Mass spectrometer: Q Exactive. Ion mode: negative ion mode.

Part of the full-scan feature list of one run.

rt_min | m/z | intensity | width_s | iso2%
8.92 | 382.068 | 2.5e5 | 13 | -
8.92 | 378.099 | 2.1e5 | 10 | -
8.92 | 336.063 | 1.1e5 | 13 | -
8.92 | 181.995 | 7.8e4 | 13 | -
8.92 | 412.091 | 6.8e4 | 9 | -
8.92 | 306.077 | 6.3e4 | 7 | -
8.92 | 387.025 | 5.5e4 | 10 | -
8.92 | 412.079 | 4.5e4 | 12 | -
8.94 | 269.015 | 5.6e4 | 13 | -
8.95 | 148.034 | 4.6e5 | 34 | -
8.95 | 364.058 | 2.9e5 | 15 | -
8.95 | 233.031 | 2.5e5 | 25 | -
8.95 | 381.049 | 2.1e5 | 18 | -
8.95 | 76.970 | 1.9e5 | 28 | -
8.95 | 277.057 | 1.8e5 | 23 | -
8.95 | 380.048 | 1.7e5 | 10 | -
8.95 | 409.080 | 1.6e5 | 12 | -
8.95 | 247.046 | 1.2e5 | 18 | -
8.95 | 339.047 | 1.1e5 | 9 | -
8.95 | 405.030 | 1.1e5 | 18 | -
8.95 | 370.089 | 9.4e4 | 9 | -
8.95 | 375.078 | 9.0e4 | 3 | -
8.95 | 420.072 | 8.2e4 | 13 | -
8.95 | 161.046 | 8.0e4 | 7 | -
8.95 | 185.112 | 7.5e4 | 16 | -
8.95 | 405.087 | 7.2e4 | 18 | -
8.95 | 162.041 | 7.0e4 | 16 | -
8.95 | 291.053 | 6.5e4 | 9 | -
8.95 | 333.028 | 6.3e4 | 10 | -
8.95 | 351.022 | 5.8e4 | 15 | -
8.95 | 259.046 | 5.6e4 | 6 | -
8.95 | 156.030 | 5.4e4 | 6 | -
8.95 | 288.976 | 5.1e4 | 10 | -
8.95 | 263.041 | 5.0e4 | 13 | -
8.95 | 172.950 | 5.0e4 | 7 | -
8.95 | 564.961 | 4.9e4 | 13 | -
8.95 | 381.068 | 4.6e4 | 7 | -
8.96 | 382.081 | 2.6e5 | 13 | -
8.96 | 402.062 | 1.3e5 | 16 | -
8.97 | 102.020 | 4.0e5 | 43 | -
8.97 | 98.025 | 1.7e5 | 24 | -
8.97 | 123.062 | 1.0e5 | 10 | -
8.97 | 96.978 | 9.8e4 | 12 | -
8.97 | 364.070 | 9.4e4 | 15 | -
8.97 | 171.139 | 8.5e4 | 16 | -
8.97 | 209.990 | 7.2e4 | 12 | -
8.97 | 246.020 | 7.0e4 | 13 | -
8.97 | 126.020 | 6.5e4 | 7 | -
8.97 | 295.068 | 6.0e4 | 12 | -
8.97 | 442.074 | 5.5e4 | 25 | -
8.97 | 244.047 | 5.1e4 | 7 | -
8.97 | 378.038 | 4.8e4 | 8 | -
8.97 | 427.073 | 4.6e4 | 7 | -
8.97 | 185.021 | 4.5e4 | 6 | -
8.99 | 352.070 | 5.7e5 | 27 | -
8.99 | 145.019 | 5.2e5 | 13 | -
8.99 | 419.069 | 4.7e5 | 18 | -
8.99 | 425.087 | 2.3e5 | 13 | -
8.99 | 427.055 | 2.2e5 | 9 | -
8.99 | 334.059 | 1.9e5 | 30 | -
8.99 | 304.068 | 1.9e5 | 25 | -
8.99 | 423.040 | 1.7e5 | 16 | -
8.99 | 321.028 | 1.6e5 | 30 | -
8.99 | 380.065 | 1.4e5 | 17 | -
8.99 | 398.059 | 1.3e5 | 28 | -
8.99 | 409.063 | 1.3e5 | 17 | -
8.99 | 408.048 | 1.3e5 | 13 | -
8.99 | 112.012 | 1.2e5 | 24 | -
8.99 | 441.051 | 1.2e5 | 13 | -
8.99 | 116.035 | 1.1e5 | 24 | -
8.99 | 321.081 | 1.1e5 | 19 | -
8.99 | 379.034 | 1.0e5 | 16 | -
8.99 | 212.020 | 8.8e4 | 18 | -
8.99 | 294.994 | 7.1e4 | 9 | -
8.99 | 425.074 | 6.4e4 | 8 | -
8.99 | 407.029 | 6.2e4 | 10 | -
8.99 | 397.044 | 6.0e4 | 15 | -
8.99 | 286.021 | 6.0e4 | 12 | -
8.99 | 274.057 | 5.9e4 | 4 | -
8.99 | 281.029 | 5.4e4 | 14 | -
8.99 | 256.237 | 5.1e4 | 24 | -
8.99 | 395.029 | 4.9e4 | 4 | -
8.99 | 408.083 | 4.8e4 | 12 | -
8.99 | 377.073 | 4.6e4 | 6 | -
8.99 | 399.025 | 4.6e4 | 4 | -
9.01 | 409.044 | 5.3e5 | 11 | -
9.01 | 381.085 | 1.2e5 | 15 | -
9.01 | 406.045 | 7.0e4 | 9 | -
9.02 | 144.969 | 4.1e5 | 6 | -
9.02 | 210.034 | 3.3e5 | 34 | -
9.02 | 145.023 | 2.4e5 | 12 | -
9.02 | 351.074 | 2.4e5 | 22 | -
9.02 | 238.979 | 2.0e5 | 15 | -
9.02 | 426.071 | 1.5e5 | 10 | -
9.02 | 381.032 | 1.4e5 | 17 | -
9.02 | 88.988 | 1.4e5 | 25 | -
9.02 | 113.036 | 1.4e5 | 28 | -
9.02 | 172.026 | 1.3e5 | 16 | -
9.02 | 134.865 | 1.3e5 | 7 | -
9.02 | 135.072 | 1.1e5 | 9 | -
9.02 | 86.025 | 1.0e5 | 21 | -
9.02 | 277.038 | 9.5e4 | 7 | -
9.02 | 215.057 | 8.5e4 | 16 | -
9.02 | 145.051 | 7.3e4 | 7 | -
9.02 | 465.070 | 7.1e4 | 9 | -
9.02 | 190.951 | 6.8e4 | 16 | -
9.02 | 399.043 | 6.1e4 | 16 | -
9.02 | 302.052 | 5.6e4 | 15 | -
9.02 | 216.032 | 5.6e4 | 9 | -
9.02 | 344.032 | 5.6e4 | 12 | -
9.02 | 509.096 | 5.6e4 | 4 | -
9.02 | 221.031 | 5.5e4 | 12 | -
9.02 | 695.136 | 5.3e4 | 10 | -
9.02 | 223.046 | 4.7e4 | 6 | -
9.04 | 424.090 | 6.1e4 | 10 | -
9.04 | 203.020 | 2.0e5 | 10 | -
9.04 | 343.029 | 1.0e5 | 6 | -
9.04 | 275.089 | 7.2e4 | 7 | -
9.04 | 426.058 | 5.1e4 | 10 | -
9.04 | 692.118 | 4.6e4 | 6 | -
9.07 | 245.031 | 4.0e5 | 16 | -
9.07 | 341.073 | 2.3e5 | 11 | -
9.07 | 698.083 | 1.3e5 | 9 | -
9.07 | 409.009 | 9.2e4 | 10 | -
9.07 | 405.049 | 7.5e4 | 16 | -
9.07 | 115.077 | 6.4e4 | 9 | -
9.07 | 576.033 | 6.3e4 | 4 | -
9.07 | 337.089 | 5.1e4 | 7 | -
9.07 | 102.028 | 4.9e4 | 9 | -
9.09 | 119.035 | 3.5e5 | 40 | -
9.09 | 121.030 | 2.3e5 | 30 | -
9.09 | 350.062 | 2.3e5 | 11 | -
9.09 | 327.034 | 1.4e5 | 7 | 33
9.09 | 397.026 | 7.1e4 | 6 | -
9.09 | 441.090 | 6.4e4 | 11 | -
9.09 | 372.040 | 6.1e4 | 7 | -
9.09 | 360.027 | 5.5e4 | 7 | -
9.09 | 495.081 | 5.4e4 | 18 | -
9.09 | 366.069 | 5.2e4 | 28 | -
9.09 | 445.081 | 5.0e4 | 7 | -
9.09 | 421.064 | 4.9e4 | 10 | -
9.09 | 276.037 | 4.8e4 | 12 | -
9.09 | 234.981 | 4.7e4 | 6 | -
9.09 | 335.009 | 4.6e4 | 9 | -
9.11 | 348.063 | 4.2e5 | 8 | -
9.11 | 339.058 | 4.2e5 | 9 | -
9.11 | 379.070 | 2.0e5 | 10 | -
9.11 | 371.084 | 1.6e5 | 7 | -
9.11 | 367.077 | 5.1e4 | 10 | -
9.12 | 130.023 | 5.2e5 | 49 | -
9.12 | 201.021 | 5.1e5 | 7 | -
9.12 | 346.057 | 4.9e5 | 10 | -
9.12 | 369.057 | 4.7e5 | 10 | -
9.12 | 540.053 | 3.6e5 | 12 | -
9.12 | 321.047 | 3.1e5 | 7 | -
9.12 | 361.023 | 3.0e5 | 4 | -
9.12 | 146.059 | 2.8e5 | 7 | -
9.12 | 374.054 | 2.4e5 | 10 | -
9.12 | 278.999 | 2.2e5 | 6 | -
9.12 | 522.088 | 2.0e5 | 10 | -
9.12 | 694.133 | 1.9e5 | 6 | -
9.12 | 389.035 | 1.6e5 | 6 | -
9.12 | 232.984 | 1.5e5 | 7 | -
9.12 | 407.046 | 1.5e5 | 6 | -
9.12 | 363.057 | 1.4e5 | 10 | -
9.12 | 390.999 | 1.2e5 | 9 | -
9.12 | 109.041 | 1.2e5 | 9 | -
9.12 | 366.041 | 1.2e5 | 10 | -
9.12 | 343.077 | 1.1e5 | 4 | -
9.12 | 519.096 | 1.1e5 | 10 | -
9.12 | 373.025 | 1.0e5 | 4 | -
9.12 | 461.075 | 9.3e4 | 12 | -
9.12 | 251.078 | 8.4e4 | 10 | -
9.12 | 373.058 | 8.0e4 | 6 | -
9.12 | 429.049 | 6.9e4 | 7 | -
9.12 | 278.002 | 6.8e4 | 6 | -
9.12 | 425.060 | 5.9e4 | 4 | -
9.12 | 396.069 | 5.9e4 | 12 | -
9.14 | 72.993 | 2.9e5 | 7 | -
9.14 | 207.015 | 2.7e5 | 24 | -
9.14 | 193.024 | 2.5e5 | 15 | -
9.14 | 394.065 | 1.8e5 | 6 | -
9.14 | 449.075 | 1.5e5 | 7 | -
9.14 | 389.054 | 1.5e5 | 44 | -
9.14 | 372.031 | 1.2e5 | 11 | -
9.14 | 421.080 | 1.2e5 | 4 | -
9.14 | 435.079 | 1.2e5 | 22 | -
9.17 | 392.052 | 5.6e5 | 8 | -
9.17 | 479.084 | 2.1e5 | 7 | -
9.19 | 300.040 | 5.5e4 | 13 | -
9.19 | 392.037 | 3.7e5 | 16 | -
9.19 | 357.028 | 2.4e5 | 10 | -
9.19 | 507.078 | 2.2e5 | 4 | -
9.19 | 347.027 | 1.8e5 | 16 | -
9.24 | 392.065 | 4.7e5 | 20 | -
9.24 | 349.043 | 3.0e5 | 13 | -
9.26 | 293.052 | 2.5e5 | 4 | -
9.28 | 352.043 | 6.0e4 | 12 | -
9.29 | 535.076 | 5.8e5 | 26 | -
9.29 | 311.063 | 5.5e5 | 4 | -
